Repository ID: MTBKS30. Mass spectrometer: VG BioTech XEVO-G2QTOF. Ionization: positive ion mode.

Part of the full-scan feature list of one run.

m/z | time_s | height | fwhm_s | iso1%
193.124 | 245 | 4.1e2 | 3 | -
781.256 | 245 | 2.6e2 | 3 | -
184.985 | 245 | 1.8e2 | 18 | -
477.187 | 245 | 4.4e2 | 7 | -
606.272 | 245 | 3.8e2 | 3 | -
780.279 | 245 | 2.3e2 | 7 | -
698.242 | 247 | 5.0e2 | 6 | -
250.130 | 248 | 3.5e2 | 9 | -
699.217 | 248 | 1.7e2 | 5 | -
147.932 | 248 | 1.4e2 | 7 | -
160.096 | 248 | 1.4e2 | 10 | -
268.091 | 250 | 5.2e2 | 6 | -
121.065 | 250 | 1.5e2 | 5 | -
1049.663 | 251 | 2.5e2 | 5 | -
383.169 | 251 | 2.8e2 | 3 | -
401.180 | 251 | 2.4e2 | 4 | -
613.192 | 252 | 5.8e2 | 3 | -
251.143 | 252 | 3.0e2 | 4 | -
147.076 | 252 | 2.1e2 | 15 | -
544.159 | 252 | 1.8e2 | 3 | -
143.038 | 252 | 1.6e2 | 12 | -
520.197 | 252 | 1.5e2 | 3 | -
251.133 | 253 | 5.1e2 | 7 | -
264.125 | 253 | 5.1e2 | 3 | -
465.102 | 253 | 1.4e2 | 3 | -
264.121 | 253 | 5.8e2 | 6 | -
442.698 | 253 | 2.9e2 | 4 | -
509.177 | 253 | 2.6e2 | 5 | -
171.988 | 253 | 1.6e2 | 8 | -
135.117 | 253 | 1.4e2 | 4 | -
594.294 | 253 | 1.4e2 | 4 | -
202.951 | 253 | 1.2e2 | 15 | -
581.210 | 254 | 5.0e2 | 3 | -
850.266 | 254 | 1.5e2 | 3 | 44
697.210 | 254 | 4.9e2 | 3 | -
581.202 | 254 | 4.8e2 | 6 | 33
648.209 | 254 | 3.1e2 | 4 | 54
145.049 | 254 | 2.9e2 | 3 | -
149.931 | 254 | 1.2e2 | 12 | -
604.247 | 255 | 3.3e2 | 5 | -
